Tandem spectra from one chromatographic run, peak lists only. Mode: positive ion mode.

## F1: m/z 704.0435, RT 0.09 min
++++ [over 50%]: [644.010]
+++ [15 to 50%]: [645.008	602.025]
++ [4 to 15%]: [646.013	622.016	86.098]

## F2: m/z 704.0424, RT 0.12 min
++++ [over 50%]: [644.010]
+++ [15 to 50%]: [645.016]
++ [4 to 15%]: [685.981	622.019	602.021]

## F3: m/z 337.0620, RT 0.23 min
++++ [over 50%]: [337.062	279.057	204.025	132.003]
+++ [15 to 50%]: [233.051	203.077	178.008	175.046	146.019]
++ [4 to 15%]: [261.047	217.056	189.062	160.034	138.052]

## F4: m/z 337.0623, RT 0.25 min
++++ [over 50%]: [337.063	279.057	204.025	132.003]
+++ [15 to 50%]: [261.047	233.051	203.077	178.008	175.045	146.019	138.053]
++ [4 to 15%]: [280.061	217.056	160.034]

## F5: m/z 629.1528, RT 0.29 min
++++ [over 50%]: [337.062]
++ [4 to 15%]: [338.065	316.080	315.082	293.097	160.061]

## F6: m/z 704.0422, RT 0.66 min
++++ [over 50%]: [644.012]
++ [4 to 15%]: [645.011	622.035	602.022]

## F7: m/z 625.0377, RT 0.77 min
++++ [over 50%]: [622.029]
+++ [15 to 50%]: [623.032]
++ [4 to 15%]: [540.006	477.990]

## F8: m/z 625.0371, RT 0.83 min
++++ [over 50%]: [622.029]
+++ [15 to 50%]: [623.032]
++ [4 to 15%]: [540.007	477.991]

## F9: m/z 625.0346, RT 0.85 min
++++ [over 50%]: [622.029]
+++ [15 to 50%]: [623.032]
++ [4 to 15%]: [540.008	477.990]

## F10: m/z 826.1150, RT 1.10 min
++++ [over 50%]: [622.028]
+++ [15 to 50%]: [205.098	188.070]
++ [4 to 15%]: [623.034]

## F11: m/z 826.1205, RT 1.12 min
++++ [over 50%]: [622.029]
+++ [15 to 50%]: [188.071]
++ [4 to 15%]: [623.028	205.098]

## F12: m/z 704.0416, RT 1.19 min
++++ [over 50%]: [644.012]
++ [4 to 15%]: [645.011	622.023	602.019	582.005	249.060	86.097]

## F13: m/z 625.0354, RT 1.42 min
++++ [over 50%]: [622.029]
+++ [15 to 50%]: [623.031]
++ [4 to 15%]: [540.006	477.990]

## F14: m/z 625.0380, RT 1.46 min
++++ [over 50%]: [622.029]
+++ [15 to 50%]: [623.032]
++ [4 to 15%]: [558.017	540.005	477.990]

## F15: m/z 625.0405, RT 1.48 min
++++ [over 50%]: [622.029]
+++ [15 to 50%]: [623.032]
++ [4 to 15%]: [540.006	477.990]

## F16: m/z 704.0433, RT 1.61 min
++++ [over 50%]: [644.009]
+++ [15 to 50%]: [602.022]
++ [4 to 15%]: [645.023	622.047]

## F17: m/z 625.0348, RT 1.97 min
++++ [over 50%]: [622.029]
+++ [15 to 50%]: [623.032]
++ [4 to 15%]: [540.007	477.991]

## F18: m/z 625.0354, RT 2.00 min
++++ [over 50%]: [622.029]
+++ [15 to 50%]: [623.032]
++ [4 to 15%]: [540.006	477.989]

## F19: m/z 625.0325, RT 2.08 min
++++ [over 50%]: [622.028]
+++ [15 to 50%]: [623.032]
++ [4 to 15%]: [540.006	477.990]

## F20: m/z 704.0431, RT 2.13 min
++++ [over 50%]: [644.009]
+++ [15 to 50%]: [645.010	602.021]
++ [4 to 15%]: [622.034	84.082]

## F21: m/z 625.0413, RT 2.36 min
++++ [over 50%]: [622.029]
+++ [15 to 50%]: [623.032]
++ [4 to 15%]: [540.007	477.991]

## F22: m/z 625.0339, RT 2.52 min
++++ [over 50%]: [622.029]
+++ [15 to 50%]: [623.032]
++ [4 to 15%]: [540.006	477.989]

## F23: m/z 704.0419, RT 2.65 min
++++ [over 50%]: [644.012]
+++ [15 to 50%]: [645.009]
++ [4 to 15%]: [622.020	602.020]

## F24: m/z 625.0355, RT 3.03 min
++++ [over 50%]: [622.029]
+++ [15 to 50%]: [623.032]
++ [4 to 15%]: [540.006	477.990]

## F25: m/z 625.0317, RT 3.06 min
++++ [over 50%]: [622.029]
+++ [15 to 50%]: [623.031]
++ [4 to 15%]: [540.006	477.990]

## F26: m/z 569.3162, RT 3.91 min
++++ [over 50%]: [569.316]

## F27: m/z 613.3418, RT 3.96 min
++++ [over 50%]: [613.340]

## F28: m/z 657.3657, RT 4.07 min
++++ [over 50%]: [657.366]
++ [4 to 15%]: [258.962	147.122]

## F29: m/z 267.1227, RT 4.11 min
++++ [over 50%]: [267.124	226.085]
+++ [15 to 50%]: [227.092]
++ [4 to 15%]: [251.097	249.119	240.130	239.130	239.095	237.073	225.097	212.090	210.066	198.091	107.062]

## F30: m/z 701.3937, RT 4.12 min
++++ [over 50%]: [701.393]
+++ [15 to 50%]: [644.012]
+ [up to 4%]: [622.030]

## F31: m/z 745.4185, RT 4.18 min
++++ [over 50%]: [745.419]
++ [4 to 15%]: [745.328]

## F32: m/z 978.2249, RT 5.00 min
++++ [over 50%]: [644.012	357.204]
+++ [15 to 50%]: [358.205]
++ [4 to 15%]: [645.023	375.212	357.144]

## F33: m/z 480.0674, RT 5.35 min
++++ [over 50%]: [304.036]
+++ [15 to 50%]: [306.033	305.039]

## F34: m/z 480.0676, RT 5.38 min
++++ [over 50%]: [304.035]
+++ [15 to 50%]: [306.033	305.038]

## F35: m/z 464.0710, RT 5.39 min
++++ [over 50%]: [288.040]
+++ [15 to 50%]: [290.037	289.045]
++ [4 to 15%]: [291.034	248.012	113.023]

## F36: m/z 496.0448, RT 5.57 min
++++ [over 50%]: [320.011]
+++ [15 to 50%]: [322.009	317.997]
++ [4 to 15%]: [362.025	321.015	318.999	141.018	113.025]

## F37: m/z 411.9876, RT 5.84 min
++++ [over 50%]: [288.038	286.025	260.009	253.071	252.063	251.058	248.011	218.038	184.076	183.069]
+++ [15 to 50%]: [266.018	238.047	236.008	217.030]

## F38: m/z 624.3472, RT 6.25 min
++++ [over 50%]: [622.029]
++ [4 to 15%]: [540.007	477.989]

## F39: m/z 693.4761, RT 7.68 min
++++ [over 50%]: [693.475]
+ [up to 4%]: [622.027]

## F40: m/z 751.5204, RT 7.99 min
++++ [over 50%]: [751.519]
++ [4 to 15%]: [493.391]

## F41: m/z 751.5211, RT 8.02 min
++++ [over 50%]: [751.518]
+ [up to 4%]: [129.051]

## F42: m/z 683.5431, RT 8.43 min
++++ [over 50%]: [353.267]
+++ [15 to 50%]: [354.272]
++ [4 to 15%]: [623.029	622.031	353.219]

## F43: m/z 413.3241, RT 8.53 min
++++ [over 50%]: [413.324]
+++ [15 to 50%]: [337.208]
++ [4 to 15%]: [331.215	319.192]

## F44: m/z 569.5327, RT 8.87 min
++++ [over 50%]: [569.532]
+++ [15 to 50%]: [513.289]
++ [4 to 15%]: [551.524	427.995	331.311	318.256	317.253	113.079]

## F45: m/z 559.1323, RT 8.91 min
++++ [over 50%]: [559.131]
++ [4 to 15%]: [357.072	356.073	301.060]
+ [up to 4%]: [557.383	358.068	355.066	337.238	300.058	227.038	225.063	225.044	223.065	80.946]

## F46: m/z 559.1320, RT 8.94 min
++++ [over 50%]: [559.130]
++ [4 to 15%]: [357.070	301.059	287.008	227.043	225.048	223.061]
+ [up to 4%]: [557.469	358.069	355.073	301.215	299.061	281.052	224.059]

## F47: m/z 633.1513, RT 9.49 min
++++ [over 50%]: [633.150]
++ [4 to 15%]: [373.097	358.066	357.069	356.069	355.070	301.062	285.012	225.054	223.064]
+ [up to 4%]: [431.086	361.027	300.065	299.067]

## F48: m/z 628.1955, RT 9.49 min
++++ [over 50%]: [355.071]
+++ [15 to 50%]: [371.102	359.030	356.071	299.063	285.011	225.045	223.064]
++ [4 to 15%]: [429.088	373.091	372.101	357.070	300.065	281.052]

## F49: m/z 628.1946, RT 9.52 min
++++ [over 50%]: [355.071]
+++ [15 to 50%]: [371.102	359.028	357.070	356.071	299.062	285.010	281.053	225.046	223.064]
++ [4 to 15%]: [341.020	300.061	286.011	266.999]

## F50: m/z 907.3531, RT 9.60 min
++++ [over 50%]: [907.348]
+ [up to 4%]: [886.379	649.235]

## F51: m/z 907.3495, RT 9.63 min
++++ [over 50%]: [907.349]
+ [up to 4%]: [886.375	284.811	140.070]

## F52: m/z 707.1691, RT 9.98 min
++++ [over 50%]: [707.169]
++ [4 to 15%]: [431.092	361.025	357.068	356.071	355.070	299.064]
+ [up to 4%]: [373.097	359.032	358.067	225.057	223.066	167.053	149.043]

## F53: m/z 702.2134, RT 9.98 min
++++ [over 50%]: [355.070]
+++ [15 to 50%]: [429.089	371.102	359.030	357.069	356.071	341.018	299.061	285.010	223.064]
++ [4 to 15%]: [360.031	300.064	281.051	225.045]

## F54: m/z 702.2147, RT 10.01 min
++++ [over 50%]: [355.071]
+++ [15 to 50%]: [429.090	371.100	359.029	357.069	356.069	341.023	299.062	285.010	281.051	225.044	223.064]
++ [4 to 15%]: [430.088	360.030]

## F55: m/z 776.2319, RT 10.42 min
++++ [over 50%]: [355.071	299.061]
+++ [15 to 50%]: [429.087	371.102	359.030	357.072	356.071	341.021	285.011	223.065]
++ [4 to 15%]: [372.103	360.030	297.086	225.044]

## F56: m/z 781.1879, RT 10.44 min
++++ [over 50%]: [781.187]
+++ [15 to 50%]: [357.067	355.069]
++ [4 to 15%]: [431.088	373.098	372.106	361.028	359.029	356.070	301.060	300.065	299.068	285.009	223.064]

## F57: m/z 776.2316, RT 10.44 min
++++ [over 50%]: [355.071]
+++ [15 to 50%]: [429.089	371.102	359.029	357.069	356.072	299.062	285.011	223.065]
++ [4 to 15%]: [372.101	360.032	341.020	297.083	281.052]

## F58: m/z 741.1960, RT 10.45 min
++++ [over 50%]: [359.030	299.064]
+++ [15 to 50%]: [415.037	360.026	355.067	344.983	341.017	301.064	300.061	281.052	239.096	225.043	167.057	149.044]

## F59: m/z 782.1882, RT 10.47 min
++++ [over 50%]: [782.190]
+++ [15 to 50%]: [357.068]
++ [4 to 15%]: [362.036	361.027	359.032	358.068	356.070	355.071	301.063	299.059	287.012	285.010	223.068]
+ [up to 4%]: [225.065]

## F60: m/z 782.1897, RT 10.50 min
++++ [over 50%]: [782.190]
++ [4 to 15%]: [372.106	359.040	358.065	357.068	356.066	355.065	342.032	301.060	300.062	282.056	225.059	224.064	190.902]

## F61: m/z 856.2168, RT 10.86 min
++++ [over 50%]: [856.205	357.068	355.071]
+++ [15 to 50%]: [431.087	373.099	371.103	361.026	360.033	358.070	356.072	301.062	300.066	299.065	285.014]

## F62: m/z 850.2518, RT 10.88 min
++++ [over 50%]: [355.071]
+++ [15 to 50%]: [429.089	371.101	359.029	357.069	356.071	299.062	285.010	223.064]
++ [4 to 15%]: [445.120	372.103	360.030	297.083	281.052]

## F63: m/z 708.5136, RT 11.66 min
++++ [over 50%]: [663.453	607.390	551.329	495.265]
+++ [15 to 50%]: [664.456	608.400	552.334	496.269]
++ [4 to 15%]: [609.396	553.336	551.238	440.203	439.200	176.066]

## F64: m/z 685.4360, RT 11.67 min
++++ [over 50%]: [685.436]
+ [up to 4%]: [685.292]

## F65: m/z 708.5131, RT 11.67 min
++++ [over 50%]: [663.456	607.389	551.328	495.266]
+++ [15 to 50%]: [664.458	608.397	552.333	496.271]
++ [4 to 15%]: [708.514	665.467	553.339	439.200]

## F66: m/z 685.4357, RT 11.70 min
++++ [over 50%]: [685.436]

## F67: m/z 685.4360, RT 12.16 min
++++ [over 50%]: [685.435]
++ [4 to 15%]: [226.954]
+ [up to 4%]: [355.068	342.015	287.013	239.099	237.110	223.093	216.923	191.033	179.068	156.986	132.988	90.978]

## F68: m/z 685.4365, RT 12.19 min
++++ [over 50%]: [685.435]
++ [4 to 15%]: [158.962]
+ [up to 4%]: [683.565	384.971	263.122	251.089	226.954	216.927	191.030	175.033	123.038	80.948]

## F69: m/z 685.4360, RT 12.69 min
++++ [over 50%]: [685.438]
++ [4 to 15%]: [683.628	226.951	216.923	176.066	161.018	158.966	156.986	90.976]
+ [up to 4%]: [347.181]

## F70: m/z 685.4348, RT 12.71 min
++++ [over 50%]: [685.436]
++ [4 to 15%]: [683.468	274.929	226.953	218.921	191.027	158.966]
+ [up to 4%]: [267.115	90.974]

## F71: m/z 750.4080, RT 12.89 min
++++ [over 50%]: [711.377	709.379]
+++ [15 to 50%]: [712.385	710.382]
++ [4 to 15%]: [226.952	158.965]

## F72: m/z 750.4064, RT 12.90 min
++++ [over 50%]: [711.379	709.383]
+++ [15 to 50%]: [712.384	710.383]
++ [4 to 15%]: [693.349	226.955	158.964]

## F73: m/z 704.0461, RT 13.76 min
++++ [over 50%]: [644.010]
++ [4 to 15%]: [646.025	645.018	602.027]

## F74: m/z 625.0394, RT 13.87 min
++++ [over 50%]: [622.029]
+++ [15 to 50%]: [623.032]
++ [4 to 15%]: [540.007	477.990]

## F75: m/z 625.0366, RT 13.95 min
++++ [over 50%]: [622.029]
+++ [15 to 50%]: [623.032]
++ [4 to 15%]: [558.017	540.006	477.990]

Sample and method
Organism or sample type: Homo sapiens
Acquired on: maXis
Clinical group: HIV+, Lifetime MDD
Material: blood plasma
Mdd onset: Before HIV
Data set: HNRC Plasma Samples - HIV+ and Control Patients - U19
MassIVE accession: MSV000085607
